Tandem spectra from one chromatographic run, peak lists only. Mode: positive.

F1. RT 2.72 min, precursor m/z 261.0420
MZ: 136.0634, 189.1013, 200.1091, 201.1010, 203.0835, 203.1151, 204.1052, 214.0861, 215.0860, 216.1038, 217.0987, 218.0851, 218.1011, 218.1211, 219.1310, 232.0984, 234.1097, 242.0724, 242.0845, 242.1210, 243.0610, 243.0815, 243.1097, 244.0538, 244.0743, 244.0987, 244.1357, 245.0624, 245.0872, 245.1081, 246.0745, 246.1157, 246.1444, 261.0400
Relative intensity: 25, 80, 16, 30, 45, 14, 23, 23, 23, 47, 100, 22, 20, 37, 18, 14, 23, 15, 38, 23, 21, 20, 22, 19, 19, 46, 27, 14, 37, 45, 29, 28, 14, 45

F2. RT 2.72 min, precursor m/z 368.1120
MZ: 181.0770, 258.1082, 278.0833, 308.1033, 308.1316, 309.1202, 310.1079, 311.1284, 322.1088, 323.0964, 323.1402, 324.1215, 324.1472, 325.1190, 326.0868, 326.1096, 326.1629, 336.1307, 340.1217, 349.1134, 349.1562, 350.0991, 350.1145, 350.1406, 351.0928, 351.1328, 352.1174, 352.1561, 353.0984, 353.1263, 353.1523, 354.0911, 354.1193, 354.1398
Relative intensity: 17, 14, 20, 13, 23, 19, 29, 14, 25, 26, 18, 21, 14, 20, 26, 16, 20, 20, 19, 25, 13, 39, 26, 51, 33, 54, 100, 26, 31, 13, 53, 18, 22, 31

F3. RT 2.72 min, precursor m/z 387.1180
MZ: 150.0667, 207.0876, 296.1230, 326.1374, 332.1837, 343.1538, 344.1478, 344.2209, 345.1178, 352.1182, 354.1178, 354.2080, 368.1108, 368.1362, 368.1576, 369.1190, 369.1505, 370.0869, 370.1238, 370.1476, 370.1648, 370.1949, 371.1272, 371.1647, 372.0978, 372.1445, 372.2101, 373.1281, 387.1177
Relative intensity: 13, 100, 20, 20, 23, 15, 20, 13, 13, 20, 16, 26, 23, 38, 20, 26, 25, 16, 40, 40, 31, 26, 35, 19, 14, 38, 26, 13, 92

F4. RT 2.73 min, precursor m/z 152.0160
MZ: 101.0266, 106.0609, 106.0713, 107.0503, 113.9591, 113.9694, 114.0406, 123.0426, 126.0419, 126.0502, 127.0543, 128.0572, 134.0599, 136.0403, 136.0719, 136.0953, 136.1035, 137.0661, 137.9942, 152.0172
Relative intensity: 12, 16, 14, 12, 21, 38, 25, 18, 25, 14, 66, 23, 100, 15, 16, 14, 29, 17, 13, 54

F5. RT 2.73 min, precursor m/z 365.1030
MZ: 176.0707, 188.0696, 189.0708, 217.0691, 232.0984, 247.1149, 254.0850, 268.1010, 286.1076, 304.1225, 306.0904, 307.1071, 308.0943, 318.1341, 319.1116, 320.1277, 322.1178, 322.1471, 325.1237, 332.1106, 335.1316, 336.0962, 336.1253, 346.1359, 346.1649, 347.1275, 347.1546, 348.0853, 348.1255, 348.1467, 349.1039, 349.1536, 350.1017, 350.1411, 350.1772
Relative intensity: 17, 15, 19, 15, 20, 21, 18, 21, 23, 15, 55, 27, 25, 23, 23, 14, 30, 25, 36, 22, 16, 16, 35, 52, 29, 46, 22, 15, 47, 52, 39, 23, 61, 100, 21

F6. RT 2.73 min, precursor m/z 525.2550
MZ: 176.0730, 252.0641, 253.0624, 333.0828, 334.1025, 335.1093, 350.1052, 351.0877, 351.1331, 352.1254, 435.1127, 436.1372, 480.1682, 481.1801, 484.1058, 492.1646, 506.1346, 506.1778, 507.1405, 507.1903, 508.1445, 508.1774, 509.1211, 509.1579, 509.2267, 510.1331, 510.1850, 510.2179, 510.2469
Relative intensity: 32, 44, 27, 48, 100, 19, 64, 20, 23, 24, 32, 19, 27, 27, 20, 22, 18, 46, 22, 43, 48, 27, 19, 18, 24, 21, 37, 39, 18

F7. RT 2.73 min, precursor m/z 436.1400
MZ: 163.0391, 255.1078, 256.0948, 269.1253, 376.1605, 392.1267, 393.1433, 394.0254, 394.1039, 396.0521, 404.1718, 408.1533, 417.1392, 418.1246, 418.1636, 418.1844, 419.1304, 419.1552, 419.1746, 420.1033, 420.1280, 420.1487, 420.1820, 421.1204, 421.1485, 421.1685, 422.1345, 422.1642, 436.1398
Relative intensity: 4, 5, 5, 5, 6, 5, 4, 7, 4, 4, 6, 4, 8, 13, 8, 5, 14, 6, 6, 8, 9, 15, 13, 5, 11, 5, 6, 7, 100

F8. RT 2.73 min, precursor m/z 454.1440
MZ: 196.1325, 220.0829, 378.1409, 392.1674, 407.1660, 409.0751, 409.1272, 410.1714, 413.0987, 413.1404, 417.2160, 422.1230, 422.1655, 424.1496, 435.1208, 435.1530, 435.1850, 435.2277, 436.1270, 436.1542, 436.1822, 436.2271, 437.1326, 437.1807, 438.1351, 438.1597, 438.1864, 439.1598, 439.1953, 454.1393
Relative intensity: 15, 10, 10, 10, 11, 12, 21, 12, 11, 13, 32, 17, 11, 13, 22, 14, 14, 33, 29, 53, 16, 11, 13, 14, 28, 44, 31, 33, 27, 100

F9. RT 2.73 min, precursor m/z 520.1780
MZ: 174.0646, 177.0537, 284.0963, 293.1057, 327.1360, 328.1201, 337.0936, 349.0651, 350.1078, 436.0524, 445.1316, 457.1543, 458.1701, 473.1344, 474.1432, 477.1835, 479.1895, 480.1280, 482.0711, 482.1692, 487.1457, 488.1361, 492.2132, 495.1916, 501.1667, 501.1973, 501.2277, 502.1690, 503.1504, 503.1777, 504.1364, 505.1548, 505.1756, 520.1724
Relative intensity: 8, 7, 14, 8, 12, 9, 10, 7, 9, 9, 7, 7, 7, 9, 8, 9, 7, 7, 9, 7, 9, 12, 8, 9, 9, 13, 7, 17, 10, 24, 12, 8, 7, 100

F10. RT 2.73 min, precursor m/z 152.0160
MZ: 97.0753, 106.0573, 113.9621, 114.0429, 119.0523, 123.0603, 127.0597, 128.0485, 129.0503, 134.0562, 136.0392, 136.1043, 138.0648, 145.0637, 152.0191
Relative intensity: 58, 57, 100, 52, 29, 48, 83, 71, 31, 72, 29, 37, 29, 49, 97

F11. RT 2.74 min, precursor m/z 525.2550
MZ: 135.0500, 163.0403, 175.0378, 177.0509, 308.0933, 311.1019, 334.1048, 350.1031, 378.1303, 397.0906, 448.1434, 452.1730, 465.1287, 482.1600, 486.1007, 487.1382, 487.1857, 492.1556, 506.1460, 506.1878, 507.1413, 507.1716, 508.1530, 508.1832, 509.1076, 509.1309, 509.1586, 509.1794, 509.2028, 510.1741, 525.2551
Relative intensity: 17, 17, 23, 24, 24, 18, 100, 35, 18, 21, 21, 23, 21, 22, 17, 23, 19, 20, 21, 32, 30, 58, 20, 43, 18, 28, 25, 22, 26, 56, 33

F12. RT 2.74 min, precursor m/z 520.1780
MZ: 145.0281, 163.0379, 167.0818, 273.1210, 291.0495, 297.0811, 327.1272, 350.0973, 361.1179, 419.1037, 459.1471, 461.1576, 476.1591, 476.1974, 477.1537, 478.1499, 483.2740, 487.1878, 495.1866, 501.1571, 501.1939, 502.1351, 502.1612, 502.1809, 502.2121, 503.1484, 503.1859, 504.1712, 505.1344, 505.1914, 506.1812
Relative intensity: 25, 49, 28, 26, 30, 23, 33, 55, 26, 51, 24, 27, 30, 24, 22, 24, 31, 26, 37, 32, 47, 51, 36, 57, 44, 38, 97, 100, 31, 43, 25

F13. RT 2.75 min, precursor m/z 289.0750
MZ: 163.0396, 170.0618, 202.0916, 210.0933, 211.0971, 216.1042, 218.0807, 226.0853, 228.1008, 229.0977, 230.0801, 230.1057, 231.1094, 232.0918, 243.1138, 244.0974, 244.1281, 245.0747, 245.1063, 245.1296, 246.0786, 246.1155, 257.0910, 258.1057, 260.0920, 260.1258, 262.1096, 270.0703, 270.1123, 271.1065, 272.0932, 272.1232, 273.0979, 273.1270, 274.1117
Relative intensity: 14, 21, 11, 21, 11, 12, 13, 11, 36, 66, 12, 100, 18, 15, 25, 47, 11, 12, 15, 24, 16, 30, 25, 15, 13, 19, 12, 19, 36, 71, 60, 44, 11, 15, 39

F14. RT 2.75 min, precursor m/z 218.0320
MZ: 141.0093, 150.0934, 160.0727, 161.0649, 162.0898, 172.0730, 172.0844, 173.0715, 174.0547, 174.0842, 174.0948, 175.0576, 176.0689, 178.0842, 181.0800, 189.0691, 189.0811, 190.0637, 190.0856, 191.0680, 192.0587, 192.1019, 193.0662, 193.1037, 200.0723, 201.0522, 202.0492, 203.0476, 203.0647, 203.0857
Relative intensity: 25, 29, 15, 17, 26, 17, 16, 21, 15, 19, 16, 21, 26, 16, 19, 25, 15, 19, 19, 27, 14, 100, 15, 16, 50, 83, 32, 17, 15, 37

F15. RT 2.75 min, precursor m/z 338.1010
MZ: 163.0398, 169.0530, 176.0705, 201.0641, 232.0990, 233.1181, 277.1306, 278.0818, 278.1299, 279.0875, 280.1393, 282.1171, 292.1254, 294.1118, 296.0929, 296.1296, 297.0631, 297.0850, 297.1389, 298.1096, 311.0885, 311.1429, 319.1289, 320.0943, 320.1280, 322.1068, 322.1423, 323.0759, 323.0981, 323.1118, 323.1364, 323.1534, 324.1219, 338.1023
Relative intensity: 6, 6, 5, 5, 5, 4, 4, 5, 5, 10, 5, 5, 7, 12, 10, 15, 5, 6, 6, 6, 5, 5, 4, 8, 16, 24, 10, 6, 6, 6, 14, 7, 18, 100

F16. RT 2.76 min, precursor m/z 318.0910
MZ: 243.0871, 244.0917, 258.0800, 258.1136, 259.1133, 261.1214, 262.1081, 272.1270, 273.1258, 274.1080, 275.1129, 276.1020, 276.1259, 279.1084, 285.1262, 286.1026, 290.1233, 299.1063, 300.0847, 300.1242, 300.1474, 301.0745, 301.1129, 301.1442, 302.1031, 302.1417, 303.0955, 303.1268, 304.0875, 318.0883
Relative intensity: 18, 18, 15, 48, 21, 20, 16, 15, 18, 14, 15, 14, 32, 16, 23, 35, 15, 26, 30, 69, 14, 15, 31, 18, 28, 23, 18, 33, 16, 100

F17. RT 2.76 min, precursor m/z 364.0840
MZ: 176.0755, 203.0828, 243.0704, 254.0753, 304.0976, 308.1211, 319.1033, 319.1446, 320.1253, 321.1270, 322.1155, 323.1378, 324.1276, 334.1254, 345.1250, 345.1447, 346.1122, 346.1356, 346.1659, 347.0991, 347.1267, 348.1029, 348.1193, 348.1431, 349.1207, 349.1530, 350.0866, 350.1082, 350.1461
Relative intensity: 40, 40, 55, 70, 33, 39, 60, 39, 38, 40, 31, 39, 37, 31, 65, 49, 65, 45, 33, 45, 75, 30, 100, 71, 69, 51, 43, 47, 49

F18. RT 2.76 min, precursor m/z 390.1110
MZ: 145.0295, 177.0544, 199.0600, 282.0978, 286.0996, 329.1087, 332.1436, 333.1048, 344.2209, 345.1003, 348.1291, 356.1577, 356.2212, 371.1221, 372.0939, 372.1208, 372.1478, 372.1866, 372.2139, 373.1212, 373.1418, 373.1916, 374.1203, 374.1392, 374.1678, 374.2260, 375.1305, 375.1564, 375.1863
Relative intensity: 47, 100, 42, 18, 16, 17, 17, 23, 18, 21, 17, 18, 100, 30, 19, 28, 56, 19, 38, 32, 22, 18, 22, 45, 40, 19, 45, 19, 22

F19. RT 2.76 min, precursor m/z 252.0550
MZ: 153.0667, 191.1195, 198.0898, 199.0865, 208.0783, 210.0815, 212.0707, 214.0858, 223.0800, 224.1013, 225.0807, 225.1021, 226.0834, 226.1128, 227.0655, 227.0879, 228.0609, 228.1017, 234.0682, 234.0888, 234.1105, 235.0759, 236.0683, 236.1067, 237.0625, 237.1027, 238.0569, 238.0858, 239.0809, 240.0641, 240.0866
Relative intensity: 20, 34, 20, 31, 19, 27, 28, 83, 35, 34, 25, 61, 78, 21, 42, 61, 20, 31, 22, 25, 66, 32, 19, 21, 19, 100, 19, 48, 49, 52, 19

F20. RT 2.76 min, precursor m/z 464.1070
MZ: 145.0275, 153.0511, 160.0775, 270.0755, 271.0818, 334.1026, 338.0986, 405.1124, 407.1244, 418.1326, 418.1696, 419.1511, 421.1034, 423.1149, 429.1172, 432.1094, 432.1503, 435.1522, 445.1051, 445.1396, 445.1714, 446.1350, 446.1810, 446.2245, 447.1503, 447.1857, 448.1387, 448.1665, 449.1533, 449.1915
Relative intensity: 6, 8, 5, 100, 20, 7, 7, 5, 7, 5, 6, 5, 5, 5, 5, 7, 7, 6, 5, 6, 14, 11, 17, 6, 18, 8, 13, 15, 5, 9

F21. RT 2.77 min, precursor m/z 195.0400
MZ: 110.0719, 138.0667, 139.0683
Relative intensity: 8, 100, 7

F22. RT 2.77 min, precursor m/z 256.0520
MZ: 108.0456, 150.0530, 197.0708, 198.0894, 199.0910, 202.0881, 212.1078, 213.0817, 213.1074, 214.0858, 214.1112, 215.0830, 216.1054, 223.0863, 226.0816, 227.0747, 227.0997, 228.0662, 228.1023, 229.0726, 229.0976, 230.0844, 230.1124, 231.0868, 237.0997, 238.0804, 238.0928, 239.0636, 239.0790, 240.0670, 240.1011, 241.0502, 241.0683, 241.1023, 242.0806
Relative intensity: 20, 49, 22, 24, 40, 30, 26, 21, 23, 100, 16, 56, 28, 17, 34, 67, 28, 41, 56, 20, 39, 20, 25, 16, 32, 33, 18, 21, 37, 79, 48, 22, 50, 61, 63

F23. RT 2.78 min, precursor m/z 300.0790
MZ: 175.0858, 190.0860, 211.0861, 216.9575, 240.0650, 240.0948, 241.0971, 242.0860, 242.1200, 243.1012, 244.0924, 244.1230, 253.0902, 254.0832, 254.1172, 255.1177, 256.0963, 257.0953, 257.1317, 258.0699, 258.1119, 271.1065, 272.1287, 281.1297, 282.0778, 282.1156, 283.1131, 283.1267, 284.0633, 284.0925, 284.1269, 285.0807, 285.1246, 286.1090, 286.1393
Relative intensity: 21, 29, 19, 55, 22, 40, 21, 32, 24, 19, 30, 25, 21, 21, 57, 20, 44, 29, 24, 29, 66, 30, 27, 65, 100, 99, 45, 22, 24, 68, 52, 26, 75, 24, 24

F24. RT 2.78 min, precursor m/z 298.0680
MZ: 188.0664, 190.0879, 191.0702, 216.9559, 226.0876, 230.0819, 240.0994, 242.0831, 251.1087, 253.0997, 254.0824, 254.1167, 255.0880, 256.0959, 257.0923, 257.9851, 258.1079, 259.0076, 269.0790, 269.1035, 270.0800, 270.1124, 272.1260, 279.0706, 280.0924, 280.1209, 281.0972, 281.1174, 281.1368, 282.0766, 282.1093, 283.0788, 283.1086, 283.1466, 284.0935
Relative intensity: 19, 19, 18, 57, 17, 17, 30, 30, 17, 20, 20, 68, 89, 90, 26, 22, 17, 19, 40, 24, 24, 38, 17, 37, 43, 22, 42, 23, 51, 100, 96, 44, 83, 18, 30

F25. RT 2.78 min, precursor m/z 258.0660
MZ: 122.0613, 124.0385, 150.0562, 162.0523, 198.0898, 199.0851, 201.0975, 202.0864, 212.0695, 214.0853, 215.0664, 215.0850, 216.0691, 216.1019, 218.0789, 218.1171, 229.0734, 229.0988, 230.0803, 230.1145, 231.0660, 231.1180, 232.0818, 240.0641, 240.1030, 241.0741, 241.0989, 242.0410, 242.0769, 242.0939, 242.1240, 243.0638, 243.0912, 243.1162, 244.0963
Relative intensity: 21, 33, 100, 23, 21, 30, 53, 48, 23, 34, 24, 46, 55, 45, 33, 20, 34, 21, 57, 43, 21, 33, 28, 32, 47, 20, 44, 21, 41, 38, 31, 35, 40, 38, 57

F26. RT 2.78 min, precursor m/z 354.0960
MZ: 218.0802, 244.0878, 293.0813, 294.1118, 296.1013, 296.1311, 298.1025, 308.0992, 308.1340, 309.1165, 310.1094, 310.1435, 311.0878, 312.1198, 312.1400, 313.1219, 313.1438, 314.1366, 323.1114, 325.1167, 325.1546, 326.1056, 335.0853, 335.1443, 336.1193, 336.1514, 337.1028, 337.1288, 337.1564, 338.0994, 338.1357, 339.1185, 339.1376, 340.1180, 354.0939
Relative intensity: 12, 19, 13, 11, 11, 14, 11, 12, 16, 11, 20, 18, 17, 18, 12, 14, 12, 13, 12, 18, 11, 17, 10, 17, 85, 14, 17, 18, 24, 44, 54, 22, 15, 35, 100

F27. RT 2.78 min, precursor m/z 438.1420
MZ: 248.1503, 258.0734, 260.0916, 299.1691, 324.1316, 378.1266, 379.1262, 380.1556, 392.1501, 393.1561, 395.1292, 396.1428, 406.1284, 408.1329, 419.1295, 419.1549, 420.1064, 420.1466, 420.1920, 421.1062, 421.1435, 421.1799, 421.2003, 422.1294, 422.1544, 422.1823, 423.1226, 423.1544, 424.1195
Relative intensity: 28, 32, 22, 22, 27, 29, 22, 24, 35, 24, 35, 23, 44, 26, 29, 34, 85, 100, 30, 38, 44, 30, 23, 51, 45, 40, 39, 60, 24

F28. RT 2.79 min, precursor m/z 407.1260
MZ: 152.1058, 229.1555, 271.0921, 272.0945, 300.1086, 348.0810, 349.1273, 350.1075, 360.1497, 362.1067, 362.1516, 363.0879, 363.1405, 366.1436, 374.1201, 379.1449, 388.1234, 388.1503, 388.1742, 389.1229, 389.1467, 389.1783, 390.1096, 390.1400, 391.1292, 391.1680, 392.1096, 392.1366, 392.1582, 393.1517, 407.1206
Relative intensity: 9, 24, 9, 9, 10, 9, 9, 9, 18, 9, 11, 11, 9, 9, 10, 10, 41, 10, 13, 47, 24, 9, 10, 33, 42, 15, 30, 25, 28, 9, 100

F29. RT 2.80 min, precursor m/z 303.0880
MZ: 160.0728, 175.0886, 191.0931, 216.1008, 228.1041, 229.1017, 242.0808, 242.1156, 243.1168, 244.0947, 244.1210, 245.0923, 246.1129, 256.0992, 257.1283, 258.0766, 258.1131, 259.1161, 260.0928, 260.1269, 262.1086, 275.1309, 284.0892, 284.1247, 285.0943, 285.1243, 286.1067, 286.1403, 287.1163, 288.0858, 288.1203, 289.1080
Relative intensity: 14, 17, 19, 16, 20, 15, 15, 29, 35, 20, 67, 28, 29, 32, 29, 15, 31, 19, 16, 25, 17, 17, 55, 34, 24, 100, 63, 33, 25, 16, 57, 15

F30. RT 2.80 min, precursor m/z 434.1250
MZ: 164.0752, 244.1013, 295.1075, 339.1337, 346.1191, 373.1316, 374.1508, 375.1484, 376.1376, 389.1544, 391.1550, 392.1358, 393.1502, 407.1189, 415.1235, 415.1612, 415.1794, 416.0995, 416.1423, 416.1694, 416.2026, 417.1196, 417.1451, 417.1722, 417.1944, 418.1368, 418.1796, 419.1173, 419.1633, 420.1144, 420.1455, 434.1212
Relative intensity: 13, 12, 10, 10, 18, 10, 10, 11, 21, 11, 11, 14, 11, 13, 20, 16, 10, 16, 40, 35, 12, 15, 22, 10, 12, 37, 18, 16, 34, 15, 13, 100

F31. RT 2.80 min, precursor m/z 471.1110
MZ: 145.0294, 177.0559, 204.0644, 240.1024, 291.1026, 296.0824, 297.0748, 298.0811, 410.1256, 419.2227, 420.1938, 426.1664, 428.1380, 428.1759, 431.1765, 437.2303, 438.2249, 439.2301, 446.2487, 452.1360, 452.1683, 452.1956, 453.1270, 453.1648, 454.1513, 454.1886, 455.1080, 455.1417, 455.1899, 456.1222, 456.1723, 456.2181, 456.2358
Relative intensity: 5, 5, 4, 5, 6, 4, 100, 12, 5, 8, 6, 5, 6, 6, 5, 6, 29, 10, 4, 13, 17, 7, 6, 13, 16, 10, 6, 8, 8, 8, 18, 5, 5

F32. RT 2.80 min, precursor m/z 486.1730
MZ: 145.0271, 163.0411, 297.0789, 309.1237, 311.0961, 326.1425, 339.1716, 356.1354, 423.1457, 425.0800, 426.1572, 440.1358, 440.1640, 441.1557, 441.1845, 444.1275, 457.1703, 467.1555, 468.1443, 468.1663, 468.1835, 469.1564, 469.1869, 470.1330, 470.1623, 470.1797, 471.1503, 471.1766, 471.2117, 486.1743
Relative intensity: 4, 7, 4, 4, 3, 7, 4, 3, 4, 7, 3, 3, 3, 5, 3, 4, 4, 4, 4, 6, 6, 6, 4, 9, 5, 5, 8, 3, 7, 100

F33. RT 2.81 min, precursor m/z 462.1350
MZ: 159.0897, 163.0408, 258.0761, 270.0739, 315.1313, 370.2411, 377.1410, 398.1991, 404.1142, 404.1514, 416.1135, 416.1563, 416.2408, 417.1398, 417.2386, 418.1715, 420.1399, 428.1559, 430.1250, 443.1740, 444.1138, 444.1573, 444.1965, 444.2332, 445.1336, 445.1554, 445.1807, 446.1250, 446.1503, 446.1784, 446.2213, 447.1320, 447.1587
Relative intensity: 20, 25, 71, 36, 21, 45, 27, 24, 20, 38, 19, 45, 100, 19, 22, 23, 26, 23, 20, 30, 21, 78, 21, 57, 27, 26, 23, 65, 23, 29, 20, 31, 53

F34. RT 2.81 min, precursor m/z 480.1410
MZ: 145.0310, 327.1475, 346.1435, 352.0406, 370.1174, 419.1233, 422.1626, 435.1534, 435.1697, 444.1626, 447.1516, 448.1523, 450.1393, 461.1447, 461.1806, 462.1113, 462.1416, 462.1688, 462.2042, 463.1215, 463.1631, 463.1876, 464.1482, 464.1718, 464.2018, 465.1459, 465.1774, 465.2106, 466.1622
Relative intensity: 23, 21, 22, 17, 18, 18, 19, 22, 20, 17, 25, 19, 37, 36, 29, 29, 83, 26, 35, 37, 70, 20, 49, 100, 28, 32, 32, 28, 24

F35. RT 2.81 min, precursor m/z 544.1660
MZ: 177.0522, 295.1136, 296.0951, 304.1226, 336.0903, 351.0963, 352.1240, 354.1500, 355.1437, 369.0818, 373.1212, 400.1165, 410.1253, 482.1537, 485.1395, 498.1682, 499.1631, 502.1820, 503.1821, 512.2008, 515.1933, 525.1350, 525.1684, 526.1400, 526.1694, 526.2027, 527.1600, 527.1862, 527.2357, 528.1124, 528.1740, 528.2177, 529.1524, 529.2266
Relative intensity: 68, 42, 34, 46, 41, 53, 56, 32, 41, 37, 32, 37, 41, 32, 41, 40, 38, 35, 41, 31, 34, 36, 42, 36, 36, 66, 56, 100, 36, 58, 52, 57, 81, 34

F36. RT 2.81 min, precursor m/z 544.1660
MZ: 111.0404, 145.0303, 163.0420, 351.1101, 352.1001, 352.1256, 364.1236, 370.1252, 374.1591, 414.1389, 454.1873, 483.1582, 483.1984, 486.1758, 497.1974, 502.1552, 509.2130, 512.1525, 514.1887, 525.1609, 525.2065, 526.1965, 526.2460, 527.1644, 527.1862, 528.1656, 528.1890, 528.2170, 529.1552, 529.1764, 529.2100, 529.2466
Relative intensity: 30, 29, 52, 28, 33, 38, 50, 26, 26, 32, 27, 33, 31, 30, 30, 26, 34, 26, 36, 38, 49, 100, 28, 66, 66, 72, 81, 38, 34, 69, 33, 44

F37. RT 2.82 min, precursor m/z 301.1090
MZ: 166.0861, 167.0820, 202.0868, 216.1047, 226.0925, 240.1039, 242.0798, 242.1165, 254.1177, 256.0957, 257.0974, 257.1244, 258.1118, 258.1495, 259.0680, 259.1136, 260.0906, 270.1154, 272.0900, 272.1221, 275.1392, 276.1430, 282.0783, 282.1125, 283.1031, 284.0977, 284.1310, 285.0810, 285.1205, 286.0702, 286.1048, 286.1401, 286.1606, 301.1122
Relative intensity: 13, 30, 11, 10, 9, 8, 19, 19, 9, 20, 8, 10, 18, 9, 9, 10, 9, 12, 10, 9, 44, 9, 25, 22, 21, 38, 19, 15, 27, 9, 30, 12, 8, 100

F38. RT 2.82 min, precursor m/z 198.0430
MZ: 138.0675, 141.0688, 146.0707, 153.0686, 154.0643, 155.0766, 157.0320, 157.0639, 158.0623, 160.0831, 169.0630, 170.0583, 170.0876, 170.0988, 171.0671, 171.0884, 172.0747, 172.1069, 173.0647, 173.0894, 174.0549, 174.0725, 180.0898, 182.0593, 182.0807, 182.1011, 183.0348, 183.0496, 183.0743, 183.0918, 184.0729, 185.0715, 196.0789
Relative intensity: 18, 34, 19, 49, 47, 21, 21, 22, 62, 20, 30, 67, 26, 25, 27, 28, 100, 38, 35, 29, 22, 25, 19, 24, 33, 23, 22, 28, 29, 26, 19, 19, 20

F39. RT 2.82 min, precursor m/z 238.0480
MZ: 108.0474, 179.0335, 195.0719, 195.0968, 196.0867, 197.0659, 197.0849, 199.0632, 200.0751, 206.0869, 208.0983, 209.1077, 210.1064, 211.0732, 211.0976, 212.0716, 212.1040, 213.0569, 213.0950, 214.0855, 219.0276, 219.0889, 219.1017, 220.0315, 220.0727, 220.0945, 221.0719, 221.1091, 222.0910, 222.1128, 223.0757, 224.0724, 225.0782, 238.0504
Relative intensity: 17, 26, 13, 14, 35, 19, 12, 15, 14, 27, 23, 70, 28, 28, 16, 37, 30, 16, 20, 34, 78, 23, 24, 26, 14, 31, 28, 100, 22, 25, 25, 38, 17, 93

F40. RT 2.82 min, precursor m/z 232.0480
MZ: 174.0940, 175.0754, 186.0909, 187.0824, 188.0704, 189.0567, 189.0861, 189.1001, 190.0898, 191.0704, 192.0625, 192.1042, 193.0489, 195.0892, 203.0683, 203.0899, 204.0679, 204.1051, 205.0760, 206.1192, 213.0555, 214.0517, 214.0655, 214.0874, 215.0711, 215.1202, 216.0703, 216.1008
Relative intensity: 14, 14, 11, 23, 24, 15, 11, 20, 36, 15, 8, 10, 100, 14, 14, 14, 19, 18, 13, 9, 16, 28, 11, 32, 16, 10, 27, 22

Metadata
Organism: Lecanicillium psalliotae
Mass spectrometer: Xevo TQ MS
Study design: Pure cultures of the hyperparasitic fungus Lecanicillium psalliotae were grown on different solid substrates (oats, brown rice, white rice, coffee) to compare their metabolite profiles. Runs include blanks and a pooled QC.
Strain: H35
Medium: coffee
Data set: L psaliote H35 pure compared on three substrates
